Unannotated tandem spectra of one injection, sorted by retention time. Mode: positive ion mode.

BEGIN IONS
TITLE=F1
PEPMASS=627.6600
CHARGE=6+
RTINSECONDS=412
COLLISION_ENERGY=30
460.240 999
276.155 305
585.253 230
363.187 214
313.186 203
461.244 196
716.290 144
787.329 121
544.209 107
670.375 93
442.228 80
586.255 78
344.125 74
916.375 46
901.471 45
717.292 41
846.457 37
587.247 37
460.175 36
774.153 34
462.246 34
907.465 34
277.161 34
1176.515 34
373.174 33
847.492 33
355.160 33
817.435 32
908.145 32
295.177 32
869.460 32
907.797 32
1239.630 32
258.145 31
657.297 29
831.395 28
END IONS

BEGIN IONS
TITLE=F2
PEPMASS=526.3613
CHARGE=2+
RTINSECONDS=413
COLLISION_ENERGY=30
102.092 999
375.766 211
184.169 184
123.117 176
526.362 163
202.107 153
84.081 135
868.555 121
334.728 120
284.185 97
476.316 82
585.374 80
485.285 73
335.229 72
285.182 64
385.271 58
302.198 55
128.108 53
869.555 52
129.103 52
567.368 50
166.160 48
476.821 45
86.097 45
84.045 40
376.268 39
120.081 24
81.070 24
768.466 24
END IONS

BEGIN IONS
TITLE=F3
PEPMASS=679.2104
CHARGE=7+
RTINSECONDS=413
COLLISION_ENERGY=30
585.249 999
722.865 768
723.369 563
714.351 461
656.362 435
403.231 429
787.317 361
716.281 359
785.400 357
442.234 353
916.374 320
649.836 317
355.161 298
685.351 298
643.309 290
344.127 260
543.275 254
415.164 252
386.205 245
373.172 245
544.207 239
1003.500 239
986.491 227
641.325 217
532.273 200
337.151 199
902.469 194
907.471 192
1042.499 190
726.389 169
917.363 167
723.870 125
789.371 122
894.983 121
1170.598 120
769.639 120
END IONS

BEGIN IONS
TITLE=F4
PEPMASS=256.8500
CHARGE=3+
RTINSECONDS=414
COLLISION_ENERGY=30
140.068 999
102.092 708
123.117 537
193.139 428
228.102 355
302.196 287
202.107 140
345.239 113
210.091 95
81.070 87
182.096 86
324.218 78
233.922 75
211.145 74
400.052 70
69.071 68
233.850 67
118.454 65
95.086 62
62.060 61
268.762 60
464.033 59
171.869 58
88.311 56
178.270 56
92.699 54
94.018 53
86.006 51
88.260 50
END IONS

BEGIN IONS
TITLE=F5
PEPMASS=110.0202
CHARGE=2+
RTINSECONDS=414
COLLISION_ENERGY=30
87.004 999
96.010 238
131.974 226
113.964 187
98.512 184
69.071 119
87.506 55
94.012 49
97.010 47
77.999 44
86.007 36
55.055 34
82.066 30
88.004 28
154.990 28
END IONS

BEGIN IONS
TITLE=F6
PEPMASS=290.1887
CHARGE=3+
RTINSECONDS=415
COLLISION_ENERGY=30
202.107 999
123.117 658
143.094 492
243.146 358
158.117 266
92.674 226
81.070 213
190.124 207
245.150 202
243.117 99
145.049 98
284.185 96
210.186 93
184.133 92
86.097 67
124.120 60
641.992 57
102.092 55
691.436 52
231.782 51
718.103 51
89.453 50
122.000 49
70.066 49
84.081 49
158.263 48
108.196 47
87.353 47
63.319 47
85.065 47
80.969 44
END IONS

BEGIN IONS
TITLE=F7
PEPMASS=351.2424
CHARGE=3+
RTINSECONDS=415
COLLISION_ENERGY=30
102.092 999
123.117 834
193.138 703
202.108 612
84.081 324
302.196 300
284.185 294
184.170 292
284.683 290
120.081 282
335.229 279
74.097 279
86.097 277
285.185 258
81.070 254
143.094 245
193.640 244
166.086 124
585.382 117
334.727 115
129.103 115
327.230 106
184.133 105
345.239 90
159.076 86
245.150 84
85.065 82
862.809 77
886.363 77
158.136 74
384.733 71
440.319 68
141.065 65
86.124 65
251.179 60
148.232 58
END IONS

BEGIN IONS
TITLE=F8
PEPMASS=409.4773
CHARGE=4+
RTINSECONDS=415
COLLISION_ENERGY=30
391.134 999
120.081 789
129.102 493
1164.813 206
256.930 133
392.136 121
381.063 120
249.123 116
274.940 116
132.102 100
172.962 73
131.485 68
END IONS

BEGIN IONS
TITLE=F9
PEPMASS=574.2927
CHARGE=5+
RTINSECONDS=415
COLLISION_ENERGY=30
585.251 999
226.118 469
213.087 371
215.139 341
586.254 303
716.290 272
240.134 262
244.129 245
344.127 221
201.087 176
209.092 172
259.092 171
241.082 163
587.250 148
976.535 134
258.108 112
847.483 112
544.207 108
197.129 107
360.140 105
243.134 105
959.514 104
567.240 100
355.160 100
782.927 95
717.284 93
863.453 93
391.197 91
415.163 89
698.277 88
787.328 88
846.429 87
846.966 85
718.419 84
456.212 83
373.171 82
END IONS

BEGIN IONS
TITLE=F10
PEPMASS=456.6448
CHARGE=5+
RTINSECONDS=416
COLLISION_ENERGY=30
226.118 999
213.087 890
209.092 657
993.607 481
240.134 476
585.253 417
244.129 391
275.207 386
344.126 378
185.092 371
201.087 358
603.418 351
847.509 330
682.417 320
215.139 308
184.108 307
731.514 296
544.205 279
242.186 278
994.615 270
388.290 261
561.354 258
173.092 256
782.959 244
617.374 232
848.483 232
625.878 228
391.197 223
719.409 222
216.134 222
782.456 220
976.572 217
846.543 211
318.112 201
219.079 198
247.075 197
END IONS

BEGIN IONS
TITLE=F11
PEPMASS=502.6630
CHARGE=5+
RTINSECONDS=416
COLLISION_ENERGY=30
585.252 999
226.118 759
213.087 591
215.139 449
240.134 447
377.203 385
209.092 379
249.108 363
586.255 319
244.129 318
505.298 310
676.399 286
344.127 273
612.354 269
201.087 263
185.092 242
481.306 234
833.514 231
173.092 225
618.382 221
197.128 219
740.925 213
257.197 194
741.424 192
676.898 192
612.855 190
716.293 188
243.133 178
569.323 172
544.206 165
242.185 163
538.822 163
1076.641 158
184.108 157
532.308 155
568.990 153
END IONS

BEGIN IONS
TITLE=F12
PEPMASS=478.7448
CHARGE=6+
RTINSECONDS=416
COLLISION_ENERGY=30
213.087 999
226.119 854
456.209 722
215.139 633
240.134 620
241.081 609
209.091 467
344.129 407
201.087 392
244.129 345
197.128 318
585.253 255
259.093 244
837.961 218
391.196 201
587.251 198
299.088 198
773.924 192
341.181 186
415.165 185
243.135 182
230.113 180
701.410 178
231.095 138
544.208 112
773.440 111
198.123 96
719.406 96
360.140 96
265.119 96
342.129 95
744.354 93
782.943 91
570.225 89
976.553 89
597.003 89
END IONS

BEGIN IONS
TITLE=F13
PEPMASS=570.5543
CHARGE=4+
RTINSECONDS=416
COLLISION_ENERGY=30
585.251 999
226.118 611
240.134 464
213.087 386
586.256 332
244.128 311
215.139 296
993.606 294
716.290 283
275.208 267
603.420 245
847.522 242
344.129 220
242.187 187
616.875 179
994.604 177
731.514 174
976.562 172
209.092 167
201.087 167
682.424 164
719.413 154
625.877 144
355.158 135
415.161 135
457.314 134
787.331 132
561.356 131
388.291 131
373.175 130
185.092 126
587.254 125
544.208 125
640.293 122
257.198 118
682.918 117
END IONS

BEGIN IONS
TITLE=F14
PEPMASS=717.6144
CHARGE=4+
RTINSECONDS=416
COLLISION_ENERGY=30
226.118 999
213.087 627
244.129 390
585.250 383
344.127 328
544.206 312
787.328 285
240.134 280
916.370 271
258.108 260
259.091 207
415.165 203
976.537 198
863.451 188
209.092 179
241.082 171
735.345 170
355.161 152
230.113 147
977.545 137
788.327 136
201.086 133
847.491 130
830.487 124
658.283 117
846.963 117
586.257 115
826.764 113
1191.638 112
1176.533 111
917.379 109
227.122 109
855.975 108
782.440 106
337.150 106
846.439 102
END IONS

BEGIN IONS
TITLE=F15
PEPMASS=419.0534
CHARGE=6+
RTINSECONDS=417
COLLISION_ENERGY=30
456.209 999
215.139 953
213.087 898
226.120 709
240.135 688
377.205 539
244.130 524
173.093 460
618.382 443
587.247 278
201.088 269
344.130 266
481.307 240
197.129 240
1164.147 239
612.358 229
505.300 226
2124.681 198
2448.664 192
257.197 190
209.093 182
500.216 172
266.959 165
719.416 161
249.109 159
658.283 157
543.255 154
713.296 153
2451.120 152
270.182 151
612.860 150
983.815 148
1246.141 146
1026.514 144
341.183 139
671.216 139
END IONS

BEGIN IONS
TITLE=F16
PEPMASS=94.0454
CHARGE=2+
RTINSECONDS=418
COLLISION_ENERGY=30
71.030 999
80.035 568
91.055 377
82.538 214
53.039 156
71.530 155
68.527 93
59.522 91
105.045 90
80.535 76
67.055 70
78.038 69
72.028 62
91.543 61
92.058 47
118.035 44
62.024 39
81.034 36
100.025 34
83.038 31
96.053 31
89.040 24
END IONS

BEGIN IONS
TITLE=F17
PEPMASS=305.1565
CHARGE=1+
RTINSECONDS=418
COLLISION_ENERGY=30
305.157 999
253.880 93
70.066 83
86.097 71
278.736 62
99.888 55
END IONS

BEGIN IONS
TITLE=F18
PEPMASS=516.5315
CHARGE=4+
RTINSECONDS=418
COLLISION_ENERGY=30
585.248 999
244.130 408
217.082 402
1458.565 338
1184.691 330
1459.968 313
189.086 293
865.418 291
445.310 281
923.419 278
864.521 266
767.810 264
494.225 253
561.788 248
147.113 235
260.197 214
381.038 198
173.129 187
265.093 183
END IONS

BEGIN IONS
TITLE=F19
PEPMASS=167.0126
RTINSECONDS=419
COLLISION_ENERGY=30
120.081 999
84.960 443
149.023 415
121.084 156
102.971 133
120.981 80
143.997 47
121.065 38
142.967 38
131.049 32
144.966 31
125.986 28
122.060 28
124.051 27
143.976 27
149.060 25
126.055 25
125.071 24
107.049 23
150.027 22
149.071 22
127.039 21
139.086 21
103.055 21
140.071 20
END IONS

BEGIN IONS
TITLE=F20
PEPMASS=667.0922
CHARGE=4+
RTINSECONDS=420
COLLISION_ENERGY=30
316.114 999
227.066 914
387.150 343
288.119 320
187.071 269
217.082 256
258.108 251
245.077 248
189.087 243
286.103 232
215.103 192
1090.573 188
982.530 178
909.001 164
1017.046 159
247.129 151
909.501 151
317.117 149
908.501 147
199.071 143
939.018 137
1016.541 133
938.517 131
967.511 126
774.442 123
860.470 122
1091.066 119
982.029 117
502.175 109
1033.057 108
830.480 107
858.970 107
1090.072 105
756.950 101
228.069 97
369.139 96
END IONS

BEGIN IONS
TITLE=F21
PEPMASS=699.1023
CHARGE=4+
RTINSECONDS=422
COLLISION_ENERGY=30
316.114 999
227.066 778
387.150 380
288.119 311
245.076 268
259.091 238
258.109 237
286.103 215
217.082 200
1155.086 191
215.103 182
1047.051 174
1046.568 169
317.117 140
1155.587 129
1097.566 120
241.082 120
298.104 115
1017.046 113
199.071 111
895.002 111
1154.591 111
960.018 107
959.528 105
838.460 104
1047.555 101
895.996 100
895.499 96
228.069 95
1003.537 95
1145.585 93
1097.075 88
838.959 86
989.507 86
959.022 84
908.488 82
END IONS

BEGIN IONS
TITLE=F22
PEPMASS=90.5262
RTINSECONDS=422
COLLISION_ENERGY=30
72.081 999
56.966 91
73.085 55
70.066 49
72.045 22
END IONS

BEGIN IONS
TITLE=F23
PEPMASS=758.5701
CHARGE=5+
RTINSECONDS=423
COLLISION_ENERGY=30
316.114 999
387.150 480
288.119 260
301.150 149
317.117 148
700.334 131
286.103 109
815.363 101
814.377 91
1002.500 90
683.312 88
388.154 82
298.103 78
1058.525 74
502.178 72
1015.443 65
944.400 65
1035.181 64
284.124 63
369.140 61
967.510 59
1014.454 59
1016.560 59
798.334 59
797.349 58
1017.043 58
1058.862 57
1002.168 56
1058.202 55
963.479 54
701.337 53
1078.492 51
943.419 51
926.397 49
1035.516 48
1273.522 48
END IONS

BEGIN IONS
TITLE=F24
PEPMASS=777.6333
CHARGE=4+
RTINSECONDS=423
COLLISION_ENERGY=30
316.114 999
227.066 775
387.150 386
288.119 270
245.076 213
244.093 205
317.117 137
258.108 131
217.082 118
215.103 98
286.103 98
298.103 88
228.069 71
388.153 71
1181.612 71
502.177 70
1246.128 69
369.139 68
1246.619 64
1245.632 58
286.139 57
986.531 55
520.189 49
304.114 48
1078.489 48
1181.114 47
262.103 47
1303.644 45
1528.815 44
1145.586 43
1016.552 42
1137.582 42
1043.550 41
1138.093 41
1042.542 41
1123.588 40
END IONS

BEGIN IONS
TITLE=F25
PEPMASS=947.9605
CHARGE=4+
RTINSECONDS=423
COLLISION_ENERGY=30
316.114 999
387.150 559
288.119 226
317.117 133
1273.533 124
1014.456 114
1272.539 113
700.337 112
301.151 111
1372.606 103
388.154 98
1371.611 95
1144.494 80
1143.502 79
814.379 77
1015.448 73
1255.518 72
943.422 67
286.103 64
815.371 63
1600.727 62
1336.682 61
944.402 58
1017.042 56
502.178 56
1471.677 56
1256.497 54
997.433 54
1274.523 52
520.188 52
1328.672 52
369.139 51
1373.606 51
486.217 50
1102.546 49
1337.179 48
END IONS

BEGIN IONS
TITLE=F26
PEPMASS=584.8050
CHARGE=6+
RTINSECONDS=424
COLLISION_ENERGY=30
244.129 999
544.207 747
787.330 640
916.375 591
716.288 573
391.197 533
344.128 315
787.111 257
682.376 245
812.460 243
1107.589 242
1162.620 237
355.161 229
587.255 224
901.794 224
669.610 224
258.144 219
894.494 212
901.471 212
721.376 211
657.291 208
814.377 205
1184.665 204
821.449 201
774.663 196
726.382 191
415.163 190
688.052 190
519.297 190
959.521 189
373.174 188
958.531 187
942.469 187
332.129 184
478.231 182
789.337 180
END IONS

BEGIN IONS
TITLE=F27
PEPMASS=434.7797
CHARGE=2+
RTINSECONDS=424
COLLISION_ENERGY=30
102.092 999
202.107 738
123.117 475
334.728 375
485.287 242
269.080 234
335.229 195
284.187 188
234.178 145
585.374 120
70.066 96
434.780 95
239.070 92
293.082 88
193.139 81
81.070 79
385.271 74
323.092 74
84.081 72
107.049 71
297.076 70
86.097 65
103.095 47
128.107 42
62.061 39
353.103 38
685.393 37
145.049 35
203.111 35
234.678 34
389.123 33
92.676 32
72.081 32
486.290 30
285.188 28
467.349 27
END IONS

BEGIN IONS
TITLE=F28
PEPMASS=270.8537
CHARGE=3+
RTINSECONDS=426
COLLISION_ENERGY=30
102.092 999
123.117 981
144.102 870
214.144 595
202.108 532
193.138 444
302.196 408
81.070 344
87.045 332
344.206 193
215.107 167
193.641 129
345.239 122
62.061 113
214.645 104
387.250 102
92.672 100
84.081 97
324.216 95
124.120 94
164.610 82
145.050 73
185.615 72
95.086 70
145.105 45
85.065 44
57.071 41
92.678 39
284.184 37
170.117 36
203.108 35
225.084 34
303.199 33
128.107 29
107.049 29
293.190 28
END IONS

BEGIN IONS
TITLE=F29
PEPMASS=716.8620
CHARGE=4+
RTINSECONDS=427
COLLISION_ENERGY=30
316.114 999
227.066 690
288.119 325
387.150 324
245.077 305
201.087 264
217.082 219
215.102 195
258.108 194
931.508 157
286.104 152
1190.110 151
317.116 144
241.083 133
994.538 126
199.072 122
1039.053 120
1190.606 113
298.102 109
1082.059 104
1038.574 101
1191.120 89
873.996 79
316.149 70
973.527 60
304.115 59
908.501 59
995.034 57
388.151 56
1060.562 55
1301.739 55
1083.070 55
369.138 55
959.030 53
930.525 52
1023.560 51
END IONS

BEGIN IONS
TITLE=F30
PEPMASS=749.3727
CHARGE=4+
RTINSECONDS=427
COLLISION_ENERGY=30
316.114 999
227.066 745
387.151 415
288.119 273
245.076 247
219.098 185
217.081 156
258.108 155
215.103 149
286.103 140
317.117 120
1146.605 102
502.179 97
1255.125 90
388.155 87
1254.640 83
304.114 80
1017.038 80
1103.583 78
312.119 75
228.069 74
298.103 73
1073.062 72
1060.552 72
286.140 71
369.140 71
341.144 70
1189.592 70
1146.085 69
1147.591 68
1255.643 67
1029.539 65
229.119 63
1103.079 63
1147.104 62
1016.545 62
END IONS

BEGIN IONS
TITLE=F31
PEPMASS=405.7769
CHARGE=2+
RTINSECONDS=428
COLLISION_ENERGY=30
102.092 999
144.102 946
123.117 358
202.107 272
87.045 222
129.102 198
70.066 192
585.374 169
86.097 168
84.081 158
284.186 84
81.071 68
92.674 66
405.777 61
240.135 55
62.061 53
779.475 51
658.414 45
319.106 43
162.975 41
624.114 41
365.602 40
131.562 40
113.264 39
590.596 39
94.355 37
305.393 37
124.121 36
61.427 35
84.507 34
64.787 34
END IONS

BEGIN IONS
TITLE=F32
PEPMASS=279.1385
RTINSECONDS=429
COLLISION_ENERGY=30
149.023 999
57.071 279
150.027 41
167.034 23
END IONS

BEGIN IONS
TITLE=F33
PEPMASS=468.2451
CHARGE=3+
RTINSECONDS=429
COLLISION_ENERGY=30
331.161 999
226.119 667
129.102 584
314.134 380
574.282 299
617.293 243
226.153 242
502.267 210
120.081 197
332.165 159
323.171 152
716.360 145
459.255 132
313.150 131
341.181 131
102.055 124
244.129 123
115.087 121
488.250 118
106.050 117
277.118 116
373.223 94
234.108 90
198.123 88
433.208 88
213.086 82
452.215 81
216.098 81
687.363 77
575.286 73
227.121 71
434.206 69
618.292 68
185.093 67
470.238 63
217.082 63
END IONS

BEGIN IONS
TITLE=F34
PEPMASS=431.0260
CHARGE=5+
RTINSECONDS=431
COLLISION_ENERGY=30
226.118 999
213.087 866
865.517 768
240.134 667
456.209 648
215.139 585
344.127 523
260.196 500
209.092 491
475.326 453
603.419 448
718.439 439
201.087 404
244.129 393
719.414 392
497.308 376
866.516 347
847.502 341
185.092 338
197.129 309
585.250 306
561.830 295
618.372 274
587.255 270
552.823 266
173.092 264
184.109 251
216.136 246
993.606 246
701.405 241
415.167 228
1122.651 221
544.208 220
457.316 220
976.553 212
618.875 199
END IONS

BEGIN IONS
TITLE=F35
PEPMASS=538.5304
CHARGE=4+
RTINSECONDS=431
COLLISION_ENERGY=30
585.251 999
226.119 386
240.134 356
865.513 351
215.139 330
586.254 290
213.087 250
244.129 245
260.197 228
866.518 213
344.127 208
603.417 206
201.087 205
475.326 196
716.292 190
718.441 172
719.414 158
497.307 148
618.372 144
587.254 140
415.164 138
993.605 134
197.129 132
216.134 130
847.504 128
552.823 127
640.290 123
561.826 123
209.093 120
1122.646 108
391.198 104
173.092 101
976.551 100
243.133 100
958.529 96
674.383 96
END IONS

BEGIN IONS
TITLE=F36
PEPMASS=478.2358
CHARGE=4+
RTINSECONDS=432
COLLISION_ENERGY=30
585.249 999
226.118 826
624.334 587
213.087 538
234.145 525
215.139 523
752.435 443
240.135 410
244.130 403
344.129 381
586.256 348
201.087 320
881.479 312
362.240 276
209.092 255
147.113 158
173.093 157
432.236 155
391.200 147
994.555 147
197.129 138
461.084 126
716.292 126
553.802 119
432.734 107
381.118 103
553.305 103
1194.640 101
544.208 98
185.093 98
1897.491 97
753.435 93
863.468 92
784.773 91
373.176 89
314.172 88
END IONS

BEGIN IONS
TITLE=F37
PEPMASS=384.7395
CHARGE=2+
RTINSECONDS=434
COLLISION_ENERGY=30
72.081 999
86.097 308
90.055 219
669.405 142
276.684 100
129.102 87
157.097 83
612.382 81
70.066 77
102.092 71
566.341 70
410.250 67
248.173 61
55.055 50
651.428 46
202.107 43
670.405 37
552.366 35
73.085 33
123.117 32
269.677 31
254.161 30
237.135 30
567.344 29
580.356 29
294.157 28
326.218 27
143.118 26
613.385 24
277.186 23
326.722 21
193.139 20
495.338 20
END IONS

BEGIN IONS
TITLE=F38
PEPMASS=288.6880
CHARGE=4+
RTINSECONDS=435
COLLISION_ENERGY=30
202.107 999
123.117 793
193.138 529
102.092 491
143.094 433
81.070 245
243.147 243
302.196 229
145.050 199
243.647 124
284.185 101
345.238 99
84.081 98
193.639 90
85.065 72
184.133 54
162.076 53
143.596 52
183.029 52
203.110 52
245.150 51
95.086 50
124.121 46
324.216 45
184.032 44
227.139 44
228.122 44
92.676 43
190.125 39
164.610 38
402.211 37
101.024 36
234.177 36
1077.238 31
156.103 31
293.192 30
END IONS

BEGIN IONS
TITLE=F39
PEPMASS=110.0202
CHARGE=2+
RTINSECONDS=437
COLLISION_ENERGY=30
87.004 999
96.010 246
131.974 210
113.964 207
98.512 177
69.071 102
87.506 63
97.010 46
77.999 39
94.012 36
86.007 34
82.066 31
55.055 30
154.990 26
88.005 24
68.050 23
END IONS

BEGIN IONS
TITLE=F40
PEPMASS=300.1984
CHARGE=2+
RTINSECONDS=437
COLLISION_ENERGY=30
250.154 999
216.123 982
202.107 691
123.117 474
159.065 393
85.065 287
250.656 286
459.270 258
184.133 231
57.071 229
302.196 223
324.217 147
81.070 119
221.625 117
341.244 106
176.092 101
230.138 95
140.143 95
162.076 83
217.127 81
300.202 81
99.044 75
460.274 74
84.081 67
115.039 67
184.635 66
416.228 58
67.055 57
155.605 51
203.110 48
145.049 44
303.199 42
242.138 42
102.092 41
124.120 35
272.166 35
END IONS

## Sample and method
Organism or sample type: Mus musculus
MS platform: Thermo Q Exactive Orbitrap
Time: day 21 after surgery
Material: kidney
Treatment: unilateral ischemia-reperfusion (UIR)
Strain: C57BL/6
Method: positive mode
Sample: surgery: UIR
Project: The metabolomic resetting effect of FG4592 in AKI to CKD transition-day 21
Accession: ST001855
